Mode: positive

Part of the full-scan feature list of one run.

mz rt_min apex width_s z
167.991 15.61 2.3e1 4 -
593.570 15.62 6.6e1 10 -
539.543 15.62 6.1e1 4 -
493.428 15.62 2.0e1 5 -
157.003 15.62 1.7e1 5 -
258.901 15.62 1.0e1 5 -
551.527 15.62 7.6e1 8 -
589.544 15.63 5.3e1 5 -
718.687 15.63 3.6e1 5 -
527.519 15.63 2.6e1 4 -
724.710 15.63 2.1e1 3 -
136.017 15.63 1.4e1 4 -
534.502 15.64 9.6e1 5 -
616.588 15.64 9.2e1 7 -
609.607 15.64 6.6e1 6 -
633.614 15.64 6.2e1 10 -
672.633 15.64 6.2e1 8 -
684.635 15.64 5.7e1 14 -
654.635 15.64 4.0e1 5 -
476.422 15.64 2.0e1 5 -
520.482 15.65 7.7e1 8 -
186.982 15.65 7.6e1 12 -
619.588 15.65 6.4e1 9 -
657.611 15.65 3.5e1 3 -
519.475 15.65 2.2e1 4 -
652.653 15.66 8.2e1 4 -
591.565 15.66 7.3e1 5 -
660.627 15.66 7.1e1 3 -
498.498 15.66 6.6e1 8 -
589.559 15.66 5.5e1 7 -
574.534 15.67 9.4e1 6 -
548.509 15.67 9.2e1 4 -
112.520 15.67 8.0e1 5 -
141.987 15.68 9.1e1 4 -
113.965 15.68 1.7e1 6 -
569.573 15.68 5.4e1 5 -
668.643 15.68 4.2e1 5 -
752.695 15.68 2.1e1 3 -
616.573 15.69 9.5e1 4 -
560.514 15.69 8.9e1 7 -
527.528 15.69 3.7e1 5 -
714.688 15.69 3.7e1 6 -
486.504 15.69 2.5e1 8 -
149.937 15.69 2.0e1 7 -
650.655 15.70 9.1e1 15 -
619.603 15.70 6.7e1 5 -
137.965 15.70 2.3e1 10 -
658.613 15.71 6.0e1 6 -
595.605 15.71 5.8e1 4 -
704.697 15.71 5.2e1 4 -
146.982 15.71 4.5e1 5 -
101.009 15.71 3.7e1 20 -
182.968 15.72 9.1e1 8 -
680.702 15.72 5.3e1 3 -
633.608 15.72 5.2e1 4 -
492.453 15.72 4.1e1 4 -
462.413 15.72 1.0e1 4 -
642.588 15.73 7.1e1 10 -
101.509 15.73 3.1e1 4 -
653.688 15.73 3.0e1 5 -
746.716 15.73 2.4e1 3 -
763.470 15.73 2.2e1 5 -
613.496 15.73 1.8e1 4 -
692.698 15.73 4.8e1 5 -
660.638 15.74 8.6e1 3 -
686.650 15.74 6.9e1 5 -
649.635 15.74 6.6e1 7 -
864.693 15.74 3.2e1 3 -
717.717 15.74 2.6e1 4 -
652.661 15.75 8.4e1 5 -
567.557 15.75 7.7e1 8 -
142.987 15.75 4.3e1 4 -
470.468 15.75 3.1e1 4 -
117.964 15.75 1.9e1 4 -
560.521 15.76 8.8e1 4 -
586.541 15.76 7.6e1 7 -
223.992 15.76 6.5e1 13 -
537.518 15.76 5.1e1 4 -
555.548 15.76 4.6e1 4 -
719.727 15.76 2.1e1 3 -
512.508 15.77 6.7e1 3 -
549.517 15.77 6.4e1 8 -
600.550 15.77 5.9e1 5 -
510.502 15.78 9.3e1 3 -
140.995 15.78 9.2e1 10 -
651.644 15.78 6.8e1 9 -
496.484 15.78 6.2e1 9 -
243.891 15.78 5.8e1 7 -
627.532 15.78 3.0e1 4 -
500.519 15.78 2.5e1 5 -
395.226 15.79 6.5e1 5 -
708.709 15.79 4.6e1 6 -
518.464 15.79 4.3e1 6 -
689.692 15.79 3.9e1 3 -
149.933 15.79 2.0e1 3 -
664.659 15.79 8.7e1 5 -
144.988 15.79 8.6e1 8 -
468.457 15.79 4.0e1 2 -
677.659 15.80 4.5e1 4 -
669.603 15.80 3.2e1 4 -
